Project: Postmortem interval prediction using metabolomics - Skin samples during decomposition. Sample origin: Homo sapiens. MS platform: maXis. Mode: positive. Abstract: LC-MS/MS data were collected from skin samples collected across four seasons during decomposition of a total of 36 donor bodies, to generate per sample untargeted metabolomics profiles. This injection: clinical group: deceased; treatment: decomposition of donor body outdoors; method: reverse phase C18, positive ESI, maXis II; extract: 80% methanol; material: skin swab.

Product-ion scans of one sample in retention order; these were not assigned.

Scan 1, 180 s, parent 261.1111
97.0590   5 | 97.0926   8 | 107.0859   4 | 113.0488   4 | 125.1039   14 | 171.1030   9 | 183.1316   8 | 189.0532   5 | 189.1123   31 | 203.0564   5 | 209.1450   5 | 227.0624   5 | 227.1293   100 | 233.0422   2 | 237.7595   7 | 243.0673   4 | 245.0149   4 | 245.0736   5 | 245.0990   14 | 245.1365   59 | 259.1431   6

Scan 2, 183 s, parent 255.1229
94.0712   29 | 175.0787   17 | 179.1034   15 | 219.1127   19 | 219.2138   16 | 221.0548   7 | 236.1928   16 | 237.0930   17 | 237.1293   9 | 237.1915   44 | 239.1483   21 | 255.1258   100

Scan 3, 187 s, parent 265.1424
99.0509   3 | 101.0483   3 | 102.0519   3 | 121.1011   2 | 125.0582   3 | 149.1374   3 | 151.0700   4 | 156.9754   3 | 157.0523   2 | 163.0742   2 | 169.1266   3 | 173.0604   4 | 173.1020   3 | 176.8836   1 | 185.1181   2 | 190.0609   3 | 191.0972   4 | 197.1091   2 | 205.0346   3 | 205.0904   2 | 207.1456   3 | 209.1094   6 | 231.0933   4 | 231.1324   2 | 248.0979   3 | 249.1114   3 | 249.1521   8 | 265.1392   100

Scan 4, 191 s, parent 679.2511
99.0773   2 | 137.0598   2 | 225.0532   2 | 237.1517   2 | 243.0445   2 | 279.0726   2 | 281.1996   2 | 296.1014   3 | 307.1591   2 | 311.1819   2 | 313.1823   3 | 334.1180   2 | 335.1889   4 | 337.1060   33 | 337.1613   4 | 338.0680   2 | 338.1041   11 | 339.1907   2 | 365.1381   100 | 365.1944   3 | 366.0525   3 | 366.0958   6 | 366.1356   23 | 367.2025   3 | 409.0767   2 | 432.1462   2 | 437.2260   2 | 451.1638   2

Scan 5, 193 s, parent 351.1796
95.0531   10 | 113.0914   14 | 141.0858   8 | 162.0153   3 | 162.9316   3 | 179.0756   12 | 189.0785   12 | 195.0579   7 | 201.1368   8 | 215.0669   6 | 218.1550   9 | 223.0903   7 | 252.1207   9 | 253.1967   12 | 257.1542   10 | 267.1597   8 | 268.1287   5 | 275.0782   8 | 283.1595   9 | 297.1780   9 | 315.1416   7 | 333.1620   11 | 333.2118   3 | 333.2520   2 | 334.1710   8 | 349.1638   18 | 349.2032   12 | 351.1788   100

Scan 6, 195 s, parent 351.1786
158.8576   14 | 161.0505   40 | 179.0586   48 | 191.1065   33 | 193.0742   18 | 196.1243   29 | 205.0914   33 | 219.0075   50 | 223.1086   38 | 223.8236   18 | 225.1228   46 | 233.1518   57 | 235.0899   26 | 239.0045   24 | 245.1118   39 | 275.1596   36 | 279.1541   32 | 286.0598   43 | 293.1506   50 | 331.1567   34 | 333.0291   31 | 333.1600   56 | 333.1910   27 | 333.2510   40 | 334.1371   41 | 335.2219   27 | 349.1310   24 | 349.1689   100

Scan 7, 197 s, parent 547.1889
181.0515   3 | 233.0777   21 | 234.0826   4 | 335.1752   5 | 337.1043   100 | 337.1844   3 | 338.1080   26 | 339.1120   3 | 339.1440   2 | 544.2814   2

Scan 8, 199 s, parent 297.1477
89.0607   64 | 105.0721   41 | 125.1010   53 | 161.0908   69 | 165.0880   46 | 169.0539   41 | 181.1507   54 | 182.1259   46 | 183.1430   80 | 195.0696   71 | 199.0628   54 | 211.0630   60 | 213.0864   41 | 220.1452   52 | 223.0719   49 | 237.0904   44 | 238.1490   41 | 247.0958   53 | 262.1223   59 | 267.0536   44 | 277.1489   43 | 279.1396   100 | 279.1987   59 | 279.2368   47 | 295.0753   41 | 295.1436   71 | 295.1570   61 | 295.2299   50

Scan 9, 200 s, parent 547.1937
233.0798   15 | 305.1292   2 | 306.1348   3 | 337.1053   100 | 338.0613   2 | 338.1049   22 | 339.0964   3

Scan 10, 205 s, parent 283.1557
101.0571   25 | 105.0327   27 | 106.0440   28 | 112.0694   30 | 117.0866   26 | 139.0727   24 | 157.1231   33 | 165.0984   31 | 173.0620   24 | 175.1222   24 | 183.1013   52 | 196.1376   23 | 202.1371   27 | 214.0734   33 | 223.1389   79 | 225.0251   24 | 233.0697   29 | 237.0674   43 | 238.0740   27 | 241.8846   28 | 243.0362   26 | 249.1986   47 | 263.2343   23 | 265.1355   60 | 265.2193   22 | 266.1427   27 | 266.1839   24 | 283.1594   100

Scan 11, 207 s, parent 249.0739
100.0434   12 | 125.0483   11 | 129.0510   90 | 148.9436   4 | 157.1030   11 | 175.1172   15 | 189.1351   11 | 190.0897   12 | 196.0704   11 | 197.0150   11 | 215.0172   8 | 243.0735   12 | 249.0743   100

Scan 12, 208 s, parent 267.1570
120.0594   12 | 123.0358   9 | 139.0207   11 | 163.1100   3 | 165.0648   10 | 166.0660   8 | 167.1387   10 | 180.0686   12 | 183.0871   10 | 194.0954   7 | 209.0693   7 | 209.1043   4 | 215.1409   10 | 223.1352   11 | 231.0958   8 | 231.1508   9 | 248.1012   7 | 249.1212   8 | 249.1588   17 | 250.1594   10 | 263.0667   9 | 265.1276   12 | 267.1552   100

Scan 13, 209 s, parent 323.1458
97.0662   5 | 99.0423   4 | 123.0407   3 | 156.0380   3 | 159.0986   4 | 164.0455   2 | 178.0673   5 | 179.1248   2 | 205.1230   4 | 214.1594   4 | 220.0975   5 | 225.0821   3 | 227.0561   3 | 247.1768   4 | 259.1628   3 | 265.1129   3 | 265.2632   2 | 287.1718   3 | 289.1825   5 | 303.1332   6 | 303.1895   2 | 306.1733   5 | 307.1132   4 | 307.1411   5 | 307.1971   3 | 315.1151   3 | 321.1792   6 | 323.1464   100

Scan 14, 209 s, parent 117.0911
87.0366   25 | 117.0946   100

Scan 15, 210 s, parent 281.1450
93.0604   18 | 99.0329   21 | 103.0535   21 | 107.0517   56 | 121.0716   26 | 125.0556   23 | 129.0488   24 | 133.0660   35 | 134.1094   27 | 143.0704   29 | 145.1025   24 | 148.0837   24 | 149.1032   33 | 155.1094   21 | 165.0563   21 | 185.0541   23 | 187.0954   36 | 191.0653   20 | 199.1040   20 | 211.1290   27 | 223.1238   23 | 247.1281   24 | 265.0592   35 | 265.1426   100 | 265.2448   53 | 269.0950   19 | 277.1049   25 | 279.1627   57

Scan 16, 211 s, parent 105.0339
92.0791   4 | 105.0359   100

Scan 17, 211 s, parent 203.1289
97.1024   7 | 112.1067   9 | 115.0765   7 | 121.0937   16 | 139.1090   17 | 140.1116   9 | 148.1203   10 | 168.0833   10 | 178.9957   7 | 185.1021   3 | 185.1237   11 | 187.1328   6 | 203.1320   100

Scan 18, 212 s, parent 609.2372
132.0723   4 | 160.1216   4 | 173.1042   4 | 175.0898   6 | 178.0843   5 | 233.0388   4 | 233.0737   13 | 249.1536   7 | 267.1572   18 | 279.1680   4 | 291.1161   5 | 294.1640   4 | 316.0322   6 | 316.1155   100 | 317.0663   6 | 317.1168   31 | 337.1093   7 | 337.1982   4 | 338.0567   4 | 343.0820   4 | 361.1756   4 | 365.0872   6 | 365.1319   9 | 366.1371   5 | 397.1972   4 | 445.2554   4 | 492.2521   6 | 607.2647   5

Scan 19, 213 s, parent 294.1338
107.0917   32 | 109.0662   27 | 135.1142   26 | 149.0642   73 | 151.0998   27 | 155.0909   27 | 157.0583   25 | 159.1128   52 | 165.0856   34 | 171.1168   33 | 175.0800   26 | 177.0335   26 | 195.1006   26 | 208.1777   41 | 211.0938   100 | 211.1199   27 | 229.0602   25 | 233.1249   24 | 236.1301   29 | 239.1778   33 | 250.1551   30 | 257.1409   29 | 257.1863   34 | 259.1602   27 | 268.1913   28 | 275.2027   32 | 277.1744   29 | 285.0719   30

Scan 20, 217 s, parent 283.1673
95.0884   16 | 101.0625   26 | 105.0383   14 | 106.9036   16 | 107.0518   100 | 135.0883   12 | 139.0771   23 | 145.1062   17 | 149.1318   21 | 167.1484   30 | 168.1570   13 | 170.0433   13 | 175.1074   16 | 189.1203   24 | 189.1292   20 | 195.1770   20 | 199.0650   14 | 200.1506   13 | 213.1875   15 | 222.1402   16 | 235.0450   16 | 239.1295   14 | 247.2383   16 | 248.2397   38 | 263.2295   18 | 264.1729   16 | 265.1518   14 | 281.1542   20

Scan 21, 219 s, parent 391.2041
99.0471   10 | 111.8747   9 | 115.0798   10 | 121.0098   9 | 144.1060   13 | 150.0612   10 | 175.0947   10 | 211.1244   11 | 213.1142   9 | 214.1174   11 | 218.0538   12 | 227.1361   9 | 251.1540   11 | 283.0459   9 | 285.0898   10 | 287.1926   10 | 303.1555   10 | 325.1573   9 | 357.2236   9 | 362.1148   8 | 373.2072   13 | 375.1795   11 | 375.2352   16 | 389.1325   9 | 389.1674   9 | 389.1960   25 | 389.2567   24 | 391.2006   100

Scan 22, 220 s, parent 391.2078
124.1104   5 | 149.0288   5 | 149.0649   4 | 154.0722   5 | 161.0259   5 | 167.0586   5 | 175.1048   5 | 177.8428   4 | 187.0833   7 | 191.0539   5 | 203.0656   5 | 203.0831   5 | 203.1114   6 | 219.1033   5 | 229.1119   4 | 241.0446   5 | 248.1026   5 | 269.1325   5 | 300.0500   8 | 304.0351   6 | 310.2219   5 | 313.1537   6 | 316.1458   6 | 326.9204   5 | 373.1780   8 | 389.1755   14 | 389.2430   29 | 391.2100   100

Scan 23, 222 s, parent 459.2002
99.0418   15 | 134.0862   14 | 149.0554   26 | 153.0854   15 | 163.0773   15 | 167.1113   18 | 184.0947   18 | 189.0897   15 | 198.1125   14 | 199.0864   17 | 229.0340   15 | 230.0508   19 | 233.0464   15 | 233.0761   100 | 234.0750   24 | 249.1060   57 | 249.1424   15 | 250.1179   30 | 251.1142   14 | 265.1360   14 | 273.1165   15 | 289.1427   19 | 331.1844   15 | 341.0246   16 | 378.7324   14 | 389.2528   16 | 421.2918   19 | 457.2300   14

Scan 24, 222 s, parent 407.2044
111.0449   8 | 112.0864   8 | 125.0753   11 | 150.1054   10 | 163.0788   12 | 229.1417   8 | 233.0754   9 | 245.1071   7 | 247.1382   9 | 251.0990   10 | 251.1309   15 | 252.1263   8 | 262.0903   8 | 294.2132   8 | 301.1028   10 | 315.1410   8 | 321.1026   10 | 321.1585   8 | 337.1418   11 | 339.2092   11 | 345.1684   8 | 347.1893   9 | 349.1893   11 | 359.0658   7 | 367.1248   11 | 373.1477   8 | 405.1868   21 | 407.2048   100

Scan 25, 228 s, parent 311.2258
99.0456   10 | 119.0901   9 | 137.0906   11 | 149.0980   9 | 155.1123   18 | 156.0938   8 | 159.0771   10 | 160.0649   11 | 171.1208   9 | 177.1219   15 | 187.1461   10 | 189.1262   11 | 193.1582   13 | 201.1081   10 | 209.0860   10 | 209.1191   26 | 211.1707   100 | 212.1725   12 | 233.1917   9 | 265.1158   9 | 275.2026   9 | 293.2094   55 | 294.2162   20 | 295.1956   11 | 309.1375   16 | 309.1741   38 | 309.2065   13 | 311.2238   28

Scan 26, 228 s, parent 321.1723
129.0861   8 | 163.0368   9 | 168.0997   5 | 185.1131   6 | 191.1042   8 | 191.1427   5 | 199.0700   6 | 203.0451   5 | 203.0742   19 | 205.1735   7 | 208.1092   6 | 213.7672   7 | 217.0835   6 | 236.1261   5 | 241.1191   6 | 245.0504   7 | 245.0770   6 | 246.0826   10 | 261.0956   5 | 280.1382   8 | 285.0027   6 | 303.0006   5 | 303.1574   7 | 305.1563   6 | 319.1474   15 | 319.2142   5 | 319.2540   6 | 321.1723   100

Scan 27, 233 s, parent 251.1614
123.1064   8 | 125.1083   11 | 132.0748   10 | 149.1437   9 | 153.0042   5 | 153.0199   9 | 167.1244   9 | 170.0452   38 | 179.0355   9 | 184.1505   9 | 191.1085   6 | 207.1652   10 | 222.0004   9 | 233.1604   11 | 235.1258   14 | 239.0458   13 | 251.1596   100

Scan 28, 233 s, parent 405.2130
123.0825   20 | 125.0534   25 | 125.0981   21 | 130.0919   27 | 149.0615   20 | 159.1062   22 | 171.1141   21 | 175.0968   34 | 189.1127   49 | 205.0991   20 | 213.1102   52 | 223.0164   23 | 227.0775   20 | 227.1018   43 | 227.1236   68 | 231.1137   43 | 244.1224   25 | 245.1373   41 | 249.1192   29 | 267.0619   24 | 275.2045   23 | 276.1232   20 | 279.0896   22 | 339.1204   21 | 369.2281   26 | 387.1935   100 | 388.2047   39 | 403.1796   27

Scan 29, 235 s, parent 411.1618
123.0816   9 | 133.0995   8 | 144.1164   8 | 145.1009   9 | 149.0820   9 | 150.0466   10 | 185.0785   8 | 200.1587   8 | 203.1296   8 | 209.1057   8 | 231.0924   10 | 255.0657   8 | 267.1350   10 | 291.1145   12 | 298.1583   8 | 334.2240   8 | 339.1976   8 | 351.1459   10 | 352.1486   14 | 355.2322   9 | 359.2095   11 | 376.2354   12 | 391.1772   10 | 392.1685   9 | 393.2571   9 | 409.1864   10 | 409.2605   17 | 411.1655   100

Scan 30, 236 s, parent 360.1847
99.0460   15 | 141.0926   16 | 162.0026   9 | 163.0390   17 | 163.0747   100 | 164.0806   28 | 165.0834   7 | 170.0390   14 | 181.0899   12 | 182.1315   14 | 201.0901   12 | 205.1754   6 | 223.0986   8 | 239.1403   12 | 240.0717   8 | 249.1450   11 | 261.0013   6 | 263.1882   7 | 281.1761   10 | 297.1228   9 | 305.1440   11 | 319.0314   7 | 327.2160   8 | 331.2337   10 | 336.1066   6 | 344.2496   12 | 358.1590   8 | 358.1901   9
